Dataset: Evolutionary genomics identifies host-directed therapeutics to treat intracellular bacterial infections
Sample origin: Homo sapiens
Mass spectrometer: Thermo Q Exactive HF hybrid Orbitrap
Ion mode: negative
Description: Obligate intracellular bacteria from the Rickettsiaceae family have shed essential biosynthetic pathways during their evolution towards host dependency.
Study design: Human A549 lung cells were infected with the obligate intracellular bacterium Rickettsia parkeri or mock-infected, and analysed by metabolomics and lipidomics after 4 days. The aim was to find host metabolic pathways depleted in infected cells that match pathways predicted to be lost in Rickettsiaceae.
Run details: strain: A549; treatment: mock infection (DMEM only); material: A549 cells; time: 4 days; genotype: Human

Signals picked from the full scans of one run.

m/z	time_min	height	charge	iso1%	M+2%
78.959	10.17	7.3e5	-	-	-
320.062	10.17	1.2e5	-	-	-
96.986	10.19	1.0e5	-	-	-
126.905	10.21	7.4e5	-	-	-
485.199	10.21	1.2e5	-	-	-
78.959	10.23	8.1e5	-	-	-
126.905	10.23	8.5e5	-	-	-
282.963	10.23	4.2e5	-	-	-
241.060	10.23	1.8e5	-	-	-
166.975	10.23	1.4e5	-	-	-
426.022	10.24	1.2e6	1	12	3
370.979	10.24	4.9e5	1	8	-
406.964	10.24	4.2e5	1	20	15
402.995	10.24	4.2e5	-	-	-
308.978	10.24	3.9e5	-	-	-
360.971	10.24	3.3e5	-	-	-
111.009	10.24	3.2e5	-	-	-
604.070	10.24	3.2e5	1	26	-
84.748	10.24	2.7e5	-	-	-
436.966	10.24	2.6e5	-	-	-
90.988	10.24	2.5e5	-	-	-
187.942	10.24	2.3e5	-	-	-
84.749	10.24	2.1e5	-	-	-
524.982	10.24	2.1e5	-	-	-
438.914	10.24	1.9e5	-	-	-
402.011	10.24	1.8e5	-	-	-
392.908	10.24	1.3e5	-	-	-
282.953	10.24	1.2e5	-	-	-
229.937	10.24	1.1e5	-	-	-
678.986	10.25	2.1e5	-	-	-
423.030	10.25	1.4e5	-	-	-
64.337	10.25	1.1e6	-	-	-
64.338	10.25	6.0e5	-	-	-
144.757	10.25	4.2e5	-	-	-
578.773	10.25	3.3e5	-	-	-
469.993	10.25	3.1e5	2	44	-
144.761	10.25	2.9e5	-	-	-
579.296	10.25	2.4e5	-	-	-
369.590	10.25	1.9e5	2	39	-
64.449	10.25	1.6e5	-	-	-
485.968	10.25	1.3e5	-	-	-
299.994	10.26	9.0e5	2	29	-
315.969	10.26	3.5e5	1	29	-
590.012	10.26	2.6e5	2	55	-
632.947	10.26	2.5e5	1	20	23
300.993	10.26	2.0e5	-	-	-
605.987	10.26	1.6e5	-	-	-
322.997	10.26	1.0e5	2	39	-
600.997	10.27	4.0e5	1	36	21
529.108	10.27	1.9e5	2	34	-
364.958	10.27	1.1e5	-	-	-
348.983	10.28	2.3e5	2	34	-
96.988	10.29	1.1e5	-	-	-
159.017	10.29	1.1e5	-	-	-
368.999	10.32	5.4e5	1	10	-
442.017	10.32	2.8e5	1	12	-
547.957	10.33	3.2e5	1	14	-
638.031	10.33	2.6e5	1	20	9
78.959	10.34	6.4e5	-	-	-
132.868	10.34	4.4e5	-	-	-
61.988	10.35	5.6e5	-	-	-
529.108	10.35	2.8e5	2	48	-
96.960	10.38	1.1e5	-	-	-
126.905	10.40	8.5e5	-	-	-
96.987	10.40	1.6e5	-	-	-
102.949	10.40	3.2e5	-	-	-
146.961	10.44	1.5e5	-	-	-
91.006	10.45	1.5e5	-	-	-
91.019	10.46	1.8e5	-	-	-
90.987	10.47	2.1e5	-	-	-
524.929	10.49	1.1e5	-	-	-
61.988	10.49	4.6e5	-	-	-
91.019	10.50	2.1e5	-	-	-
175.959	10.50	1.3e5	-	-	-
96.988	10.50	1.2e5	-	-	-
126.905	10.51	8.2e5	-	-	-
78.959	10.53	5.4e5	-	-	-
604.906	10.53	4.3e5	-	-	-
226.928	10.53	1.8e5	-	-	-
240.914	10.53	1.4e5	-	-	-
320.886	10.53	1.3e5	-	-	-
96.987	10.53	1.2e5	-	-	-
126.905	10.55	7.8e5	-	-	-
61.988	10.56	4.7e5	-	-	-
87.009	10.56	3.0e5	-	-	-
505.989	10.56	1.4e5	-	-	-
301.949	10.58	1.1e5	2	22	-
78.959	10.58	4.9e5	-	-	-
61.988	10.58	4.7e5	-	-	-
290.436	10.59	3.6e5	-	-	-
102.949	10.59	3.0e5	-	-	-
576.911	10.60	2.2e5	-	-	-
558.900	10.60	1.9e5	-	-	-
535.873	10.60	1.4e5	1	14	-
581.879	10.60	2.2e5	1	21	8
87.009	10.63	3.7e5	1	4	8
61.988	10.65	4.8e5	-	-	-
91.019	10.68	2.2e5	-	-	-
78.959	10.69	4.6e5	-	-	-
91.005	10.69	1.7e5	-	-	-
78.959	10.70	4.5e5	-	-	-
126.905	10.72	8.6e5	-	-	-
78.959	10.72	4.5e5	-	-	-
61.988	10.73	5.6e5	-	-	-
102.949	10.74	2.9e5	-	-	-
575.630	10.74	2.2e5	1	15	-
61.988	10.76	6.0e5	-	-	-
78.959	10.76	5.0e5	-	-	-
401.917	10.77	1.7e5	2	40	-
597.152	10.77	2.6e5	2	47	-
401.416	10.78	8.1e5	-	-	-
126.905	10.78	8.8e5	-	-	-
102.949	10.79	3.0e5	-	-	-
61.988	10.80	6.2e5	-	-	-
96.987	10.81	1.1e5	-	-	-
87.009	10.83	3.1e5	-	-	-
389.902	10.84	3.5e5	1	9	-
78.959	10.85	4.2e5	-	-	-
91.006	10.86	2.0e5	-	-	-
78.959	10.88	4.5e5	-	-	-
87.009	10.88	3.4e5	-	-	-
61.988	10.90	5.9e5	-	-	-
409.413	10.92	1.8e5	-	-	-
87.009	10.96	3.4e5	-	-	-
78.959	10.98	4.2e5	-	-	-
91.020	10.99	2.3e5	-	-	-
78.959	11.00	4.5e5	-	-	-
132.868	11.00	4.2e5	-	-	-
90.988	11.00	2.1e5	-	-	-
96.953	11.00	1.1e5	-	-	-
61.988	11.02	7.3e5	-	-	-
91.020	11.02	2.0e5	-	-	-
78.959	11.03	4.2e5	-	-	-
61.988	11.04	7.2e5	-	-	-
126.905	11.07	8.6e5	-	-	-
102.949	11.09	2.6e5	-	-	-
126.905	11.09	9.0e5	-	-	-
78.959	11.09	4.3e5	-	-	-
132.868	11.09	4.8e5	-	-	-
78.959	11.11	4.2e5	-	-	-
91.006	11.12	2.0e5	-	-	-
126.905	11.15	8.8e5	-	-	-
78.959	11.15	4.5e5	-	-	-
61.988	11.15	8.0e5	-	-	-
78.959	11.17	4.4e5	-	-	-
87.009	11.17	3.9e5	-	-	-
126.905	11.18	8.4e5	-	-	-
91.019	11.20	1.4e5	-	-	-
87.009	11.20	3.8e5	-	-	-
90.987	11.20	2.2e5	-	-	-
61.988	11.21	8.7e5	-	-	-
91.020	11.21	2.1e5	-	-	-
96.987	11.21	1.1e5	-	-	-
87.009	11.23	3.9e5	-	-	-
78.959	11.24	4.3e5	-	-	-
102.949	11.24	2.4e5	-	-	-
96.953	11.24	1.0e5	-	-	-
87.009	11.24	3.8e5	-	-	-
126.905	11.26	9.3e5	-	-	-
78.959	11.26	4.0e5	-	-	-
146.939	11.27	1.3e6	-	-	-
61.988	11.27	9.0e5	-	-	-
87.009	11.27	3.9e5	-	-	-
78.959	11.27	4.4e5	-	-	-
126.905	11.30	8.5e5	-	-	-
87.009	11.30	3.7e5	-	-	-
126.905	11.34	9.1e5	-	-	-
61.988	11.35	8.8e5	-	-	-
87.009	11.38	3.9e5	-	-	-
146.939	11.39	1.3e6	-	-	-
78.959	11.39	4.1e5	-	-	-
61.988	11.41	8.6e5	-	-	-
78.959	11.41	4.3e5	-	-	-
126.905	11.43	9.3e5	-	-	-
132.868	11.43	6.3e5	-	-	-
101.024	11.43	1.5e5	-	-	-
78.959	11.44	3.4e5	-	-	-
61.988	11.45	9.3e5	-	-	-
91.020	11.45	2.1e5	-	-	-
146.939	11.48	1.3e6	-	-	-
61.988	11.48	8.8e5	-	-	-
87.009	11.49	4.4e5	-	-	-
78.959	11.49	4.1e5	-	-	-
126.905	11.51	8.6e5	-	-	-
102.949	11.53	2.5e5	-	-	-
61.988	11.55	9.5e5	-	-	-
87.009	11.55	4.2e5	-	-	-
126.905	11.60	8.4e5	-	-	-
146.939	11.60	1.1e6	-	-	-
87.009	11.62	4.2e5	-	-	-
87.009	11.62	3.2e5	-	-	-
61.988	11.63	9.3e5	-	-	-
78.959	11.63	3.5e5	-	-	-
132.868	11.66	4.8e5	-	-	-
78.959	11.67	3.6e5	-	-	-
146.939	11.69	1.2e6	-	-	-
126.905	11.69	8.8e5	-	-	-
78.959	11.71	3.5e5	-	-	-
61.988	11.71	8.6e5	-	-	-
126.905	11.72	9.8e5	-	-	-
146.939	11.73	1.3e6	-	-	-
78.959	11.74	3.6e5	-	-	-
126.905	11.74	9.6e5	-	-	-
87.009	11.75	4.0e5	-	-	-
146.939	11.78	1.3e6	-	-	-
78.959	11.78	3.8e5	-	-	-
61.988	11.78	9.0e5	-	-	-
87.009	11.78	4.4e5	-	-	-
87.009	11.79	4.1e5	-	-	-
90.987	11.79	2.1e5	-	-	-
87.009	11.83	4.2e5	-	-	-
146.939	11.84	1.2e6	-	-	-
126.905	11.84	9.7e5	-	-	-
61.988	11.84	8.8e5	-	-	-
78.959	11.84	3.7e5	-	-	-
61.988	11.87	8.8e5	-	-	-
146.939	11.88	1.1e6	-	-	-
61.988	11.88	1.0e6	-	-	-
78.959	11.88	3.4e5	-	-	-
102.949	11.88	2.2e5	-	-	-
126.905	11.90	9.1e5	-	-	-
87.009	11.90	4.1e5	-	-	-
78.959	11.92	3.4e5	-	-	-
91.019	11.94	1.5e5	-	-	-
90.988	11.95	1.9e5	-	-	-
146.939	11.96	9.7e5	-	-	-
61.988	11.96	8.8e5	-	-	-
78.959	11.97	3.6e5	-	-	-
126.905	11.98	8.9e5	-	-	-
91.019	11.99	1.5e5	-	-	-
87.009	12.00	3.7e5	-	-	-
